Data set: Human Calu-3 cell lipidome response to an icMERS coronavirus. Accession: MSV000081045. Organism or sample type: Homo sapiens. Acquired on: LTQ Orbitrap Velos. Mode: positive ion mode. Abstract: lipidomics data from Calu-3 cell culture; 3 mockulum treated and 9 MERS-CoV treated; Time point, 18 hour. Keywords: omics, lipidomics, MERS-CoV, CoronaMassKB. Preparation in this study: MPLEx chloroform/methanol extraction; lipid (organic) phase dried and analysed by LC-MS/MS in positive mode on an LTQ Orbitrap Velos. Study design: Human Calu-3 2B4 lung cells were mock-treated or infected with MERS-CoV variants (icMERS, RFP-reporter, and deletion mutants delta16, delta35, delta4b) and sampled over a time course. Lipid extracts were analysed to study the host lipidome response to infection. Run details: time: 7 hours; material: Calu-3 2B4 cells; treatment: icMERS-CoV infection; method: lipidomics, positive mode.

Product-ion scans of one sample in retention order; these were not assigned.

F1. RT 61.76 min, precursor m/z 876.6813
strong (>30%): 184.0195
medium (5-30%): 691.7891 735.7576 816.8199 817.8295 858.7960
weak (<5%): 564.6115 577.7204 592.4348 693.8019 775.7598 794.7786 815.9606 818.8760

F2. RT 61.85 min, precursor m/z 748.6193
strong (>30%): 183.9718
medium (5-30%): 607.6241
weak (<5%): 184.9653 364.2430 606.6901

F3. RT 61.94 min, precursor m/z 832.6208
strong (>30%): 446.4406 474.4563
medium (5-30%): 359.3279 387.3563 420.4189 472.4683 814.7220
weak (<5%): 184.0348 413.4012 633.7306 647.7073 691.7121 788.7201 789.6900

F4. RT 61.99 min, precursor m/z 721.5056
strong (>30%): 183.9861 580.6429
medium (5-30%): 185.0046 579.6414 703.6591
weak (<5%): 381.3820 597.6309 661.5712 663.6043 702.6896

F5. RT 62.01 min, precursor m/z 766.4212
strong (>30%): 184.0736
medium (5-30%): 120.9663 146.9821 164.0086 294.3155 295.3192 322.3473 323.3503 603.5765 625.5613 668.4757 707.4979 723.5309
weak (<5%): 185.0772

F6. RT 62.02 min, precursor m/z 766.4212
strong (>30%): 707.5766 723.6266
medium (5-30%): 184.0325 295.3079 625.6290 641.7251 643.7081 668.5558
weak (<5%): 406.3038 428.4282 603.6962 642.7321 748.7094 749.7775

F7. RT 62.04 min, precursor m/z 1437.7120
strong (>30%): 370.3746 465.2932 842.8419 845.5271 1002.0945 1008.1495 1130.4032 1216.8632 1377.6908 1378.5314 1419.2051 1420.2133
medium (5-30%): 891.7687 1393.4905

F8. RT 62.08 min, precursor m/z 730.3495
strong (>30%): 339.2899 730.3527
medium (5-30%): 184.0739 367.3214 392.2925
weak (<5%): 95.0853 97.1012 265.2510 294.3163

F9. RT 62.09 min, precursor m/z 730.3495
strong (>30%): 392.3771
medium (5-30%): 339.3386 364.3422 367.4303 712.6937
weak (<5%): 589.7044 670.5820 711.9528

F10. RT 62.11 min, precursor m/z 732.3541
strong (>30%): 184.0735 732.3549

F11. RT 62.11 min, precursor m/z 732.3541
strong (>30%): 183.9703
medium (5-30%): 673.7327 713.6645 714.5349
weak (<5%): 633.5173 671.7450 675.0687 676.1232

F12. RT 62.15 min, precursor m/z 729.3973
strong (>30%): 342.0200 351.4116 352.3704 353.3301 390.2499 391.3770 711.6873 712.5175
medium (5-30%): 334.3795 335.3658 339.8116 354.4050 670.6730 710.6807

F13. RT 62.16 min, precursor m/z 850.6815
strong (>30%): 709.6893
medium (5-30%): 184.0224 790.7147 791.6923
weak (<5%): 423.4438 710.3781

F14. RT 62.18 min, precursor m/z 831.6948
strong (>30%): 183.9837 813.7100
medium (5-30%): 787.6249 788.6358
weak (<5%): 414.2924 479.9832 482.0434 689.6564 690.6648 707.6519 708.6624

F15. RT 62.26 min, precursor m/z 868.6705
strong (>30%): 183.9953 683.7115
medium (5-30%): 207.9397 528.2891 661.7039 770.8256 781.6882 808.7079 809.7258 810.7672 825.6822 850.8884
weak (<5%): 463.2842 464.3740

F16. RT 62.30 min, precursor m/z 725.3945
strong (>30%): 351.3477 708.2454
medium (5-30%): 333.3993 340.0154

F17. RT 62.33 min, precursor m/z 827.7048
strong (>30%): 184.0058 687.7059 785.6400
medium (5-30%): 184.9972 629.6070 666.7243 769.6713 810.8026
weak (<5%): 628.7889 643.5886 685.7556 686.7917 705.7342 809.9803

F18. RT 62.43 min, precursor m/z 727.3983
strong (>30%): 333.4068 340.0382 342.0663 667.8719 668.6655 709.7452 710.5879
medium (5-30%): 341.0168 364.4168 453.4215 629.6299 669.7626 683.6381 708.7063

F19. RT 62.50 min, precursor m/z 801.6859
strong (>30%): 183.9919
medium (5-30%): 660.6638 783.7252
weak (<5%): 659.7266

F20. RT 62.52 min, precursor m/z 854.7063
strong (>30%): 184.0736 671.6149 795.6076
medium (5-30%): 185.0772 186.0781 670.6104 794.6067 854.6945
weak (<5%): 125.0001 146.9820 222.0143

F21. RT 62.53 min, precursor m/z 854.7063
strong (>30%): 795.6947
medium (5-30%): 183.9774 655.6623 794.6976
weak (<5%): 671.6775 713.7034 796.7081 811.5930 836.7597

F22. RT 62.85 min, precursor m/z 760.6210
strong (>30%): 183.9927 364.2793 365.2865 368.3138 392.3261 393.3096 394.2924 420.3372 421.3490 619.6534 742.6644
medium (5-30%): 396.3633 422.3387 741.6401

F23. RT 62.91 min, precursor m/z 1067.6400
strong (>30%): 843.3940 899.4579 900.4611 955.5205 956.5216
medium (5-30%): 787.3335 844.3982 1011.5831 1012.5834
weak (<5%): 788.3396

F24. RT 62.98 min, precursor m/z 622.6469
strong (>30%): 604.7942
medium (5-30%): 266.3358 603.9976 605.7963

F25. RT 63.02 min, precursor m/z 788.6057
strong (>30%): 184.0042 647.6806
medium (5-30%): 603.5795 731.3021 732.3319
weak (<5%): 646.8410 769.8234 770.7443

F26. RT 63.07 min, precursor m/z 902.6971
strong (>30%): 184.0125 842.6678
medium (5-30%): 592.6291 841.6677 843.7133 883.8074 884.8600
weak (<5%): 550.5208 717.8256 719.7322 844.8979 859.6979 885.7465

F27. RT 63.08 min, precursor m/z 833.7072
strong (>30%): 183.9853 448.4114 449.3799
medium (5-30%): 385.2798 386.2992 789.6772 790.6659 815.7361
weak (<5%): 184.9003 634.6284 648.7825 692.7611 710.7025 774.6103

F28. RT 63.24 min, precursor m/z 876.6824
strong (>30%): 184.0044 816.6924
medium (5-30%): 526.4018 691.7565 817.7200
weak (<5%): 566.5747 690.8119 693.7251 735.7622 815.7648 858.8862

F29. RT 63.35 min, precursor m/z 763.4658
strong (>30%): 183.9940 389.4098 407.3918 621.6911
medium (5-30%): 321.9982 620.6917 622.7499 639.6467 665.6910 745.8668 746.4912
weak (<5%): 184.9958 578.6427 617.6995

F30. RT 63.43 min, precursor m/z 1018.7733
strong (>30%): 496.6548 522.6362 856.7802 1000.7786
medium (5-30%): 497.7066 523.7280 676.7517 824.9578 838.7906 958.9474 959.7117 960.6907 962.7537 1001.7264

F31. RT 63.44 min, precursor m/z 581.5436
strong (>30%): 239.1809 240.1811 267.2360 268.2290 563.6074
medium (5-30%): 123.0152 137.0475 151.0491 165.0865 221.1517 249.2298 250.2197 313.2485 562.6551

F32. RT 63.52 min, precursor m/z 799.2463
strong (>30%): 184.0735 593.5872 739.5610
medium (5-30%): 146.9820 185.0772 615.5682 740.5646
weak (<5%): 594.5911

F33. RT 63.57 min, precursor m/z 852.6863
strong (>30%): 184.0736 852.6911
weak (<5%): 125.0000 146.9821 185.0773 793.6014

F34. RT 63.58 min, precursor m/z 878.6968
strong (>30%): 183.9614
medium (5-30%): 737.7260 818.6934 819.7446
weak (<5%): 184.8835 592.5222 695.6726 736.8050 860.7736

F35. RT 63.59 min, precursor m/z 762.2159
strong (>30%): 184.0381 620.6991
medium (5-30%): 185.0030 281.0519 282.0704 283.0688 284.1328 431.1686 433.2324 505.1906 506.1927 507.1790 619.7645 621.7372

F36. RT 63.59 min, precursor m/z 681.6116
strong (>30%): 90.9604 92.1280 95.0858 144.8442 235.7560 449.8439 459.2178 473.3429 547.3114 551.6509 580.6833 662.7253

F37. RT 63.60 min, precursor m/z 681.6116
strong (>30%): 663.5882
medium (5-30%): 311.3069 341.2477 535.5666 537.5945 583.5430 621.4961 623.7629 625.5693 645.7823 664.7068
weak (<5%): 239.8248 267.2398 639.7229

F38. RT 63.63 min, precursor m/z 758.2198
strong (>30%): 149.0451 184.0735 221.0847 225.0432 281.0516 299.0621 339.2899 341.0182 355.0705 359.0292 367.3211 415.0375
medium (5-30%): 239.0954 395.3526

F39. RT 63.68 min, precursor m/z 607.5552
strong (>30%): 265.2684 266.2525 267.2457 268.2634
medium (5-30%): 247.2484 248.2512 321.3540 322.3217 323.3578 341.3514 342.3521 532.6376 588.7037 589.6877

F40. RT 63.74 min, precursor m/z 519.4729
strong (>30%): 501.4899
medium (5-30%): 280.2022 281.1877 293.3527 294.2512 295.3256 323.3790 393.3923 447.4809 459.4512 461.4525 477.4650 483.4431 500.5110

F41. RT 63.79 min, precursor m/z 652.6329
strong (>30%): 634.6504
medium (5-30%): 95.0855 266.2854 284.2947 294.3159 312.3273 340.3589 368.3900 616.6382
weak (<5%): 109.1017 206.2383 267.2874 285.3012 456.9946

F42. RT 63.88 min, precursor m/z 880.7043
strong (>30%): 184.0263
medium (5-30%): 185.0202 820.6862 821.7012 837.7565 862.8118
weak (<5%): 186.0104 593.6065 696.7191 697.7771 739.6486 793.5966 871.1179

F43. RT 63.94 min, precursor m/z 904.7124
strong (>30%): 183.9886 844.6890
medium (5-30%): 358.3930 520.4594 592.6654 763.8541 822.8065 843.7137 845.6847 846.7664 886.7903
weak (<5%): 521.5080 721.7952 887.8452

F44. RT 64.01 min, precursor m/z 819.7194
strong (>30%): 183.9798
medium (5-30%): 184.9908 185.9641 801.8197

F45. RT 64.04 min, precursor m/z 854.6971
strong (>30%): 183.9711 713.7295
medium (5-30%): 184.9767 711.7004 712.7622 794.6795 795.6790
weak (<5%): 185.9511 845.8934

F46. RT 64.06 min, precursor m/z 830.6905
strong (>30%): 184.0065
medium (5-30%): 185.0144 186.0155 689.7383 771.7081 787.7819
weak (<5%): 812.0237 812.9246

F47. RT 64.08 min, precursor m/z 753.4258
strong (>30%): 361.3885 379.3430
medium (5-30%): 340.0055 736.2650
weak (<5%): 392.4059

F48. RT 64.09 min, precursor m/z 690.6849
strong (>30%): 183.9615 565.3568 579.4639 632.7167 672.7736
medium (5-30%): 265.2330 351.3317 439.1858 453.1944 549.5287 654.7426 655.6614 671.7848 673.6031

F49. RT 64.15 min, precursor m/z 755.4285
strong (>30%): 361.4280 379.3988 380.3922 381.4238 738.4072
medium (5-30%): 340.0468 341.1314 341.9825 362.3896 363.4216
weak (<5%): 695.8256 736.2396 737.1693

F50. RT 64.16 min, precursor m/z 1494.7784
strong (>30%): 758.7402 871.7360 874.7194 875.5646 891.6825 892.6760 893.4783 895.5602 922.5625 1477.0846
medium (5-30%): 816.7087 891.0183 894.4133 921.5659

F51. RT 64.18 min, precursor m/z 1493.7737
strong (>30%): 847.5800 873.6121 875.7100 877.6088 891.6277 921.5424 1433.6681
medium (5-30%): 535.2971 603.5413 647.6736 719.4960 789.2574 791.9840 869.5742

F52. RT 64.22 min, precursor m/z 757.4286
strong (>30%): 342.0137 381.4551 697.6553 698.5629 739.7834 740.6635
medium (5-30%): 184.0203 343.1095 344.0724 362.4388 382.4633 390.4052 423.4965 738.8535

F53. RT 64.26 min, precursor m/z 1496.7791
strong (>30%): 573.5634 848.4967 873.6521 897.6689 898.5211 923.7089 1438.2838 1479.3164
medium (5-30%): 783.5765 877.0706 920.7560 1269.3722 1353.1998 1461.4142

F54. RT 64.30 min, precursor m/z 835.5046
strong (>30%): 184.0735 652.6013 748.4949
medium (5-30%): 146.9816 185.0769 207.9987 776.5945
weak (<5%): 120.9658 125.0008 387.2886 388.2882 650.5287 747.5013 795.2966

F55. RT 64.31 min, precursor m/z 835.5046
strong (>30%): 448.4489 449.5085 474.4216 475.4575 476.4741 477.4704 776.7251
medium (5-30%): 183.9681 359.2644 387.3333 748.6555 791.7060 792.7661 817.8098

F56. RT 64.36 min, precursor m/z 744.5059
strong (>30%): 183.9911 603.6350
medium (5-30%): 504.4037 684.7157 725.8171 726.7869
weak (<5%): 378.3701 392.3188 406.4076 480.4642 683.8011 685.6685 727.7640

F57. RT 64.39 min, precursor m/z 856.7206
strong (>30%): 184.0013 715.7513 813.7186 838.7798
medium (5-30%): 184.9694 186.0369 657.6332 676.8138 713.6324 714.7530 769.5166 796.8698 797.7748 847.8506

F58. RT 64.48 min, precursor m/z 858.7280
strong (>30%): 815.6503 840.7132
medium (5-30%): 183.9838 474.4375 479.9592 659.6833 673.7521 678.7979 717.6953 735.7397 771.4775 798.7358 799.6738 816.7800

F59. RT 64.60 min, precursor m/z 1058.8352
strong (>30%): 876.7634 1040.8351 1041.8527
medium (5-30%): 437.3085 448.2126 465.3309 803.5602 874.7606 935.6951 970.9863 998.8637 999.7238 1000.8734 1022.8181

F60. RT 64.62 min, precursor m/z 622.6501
strong (>30%): 309.3540 337.3893 603.6976 604.7147
medium (5-30%): 267.2251 268.2730 310.3229 323.3404 327.3646 338.3407 352.4060 355.3803 366.4098 605.6955
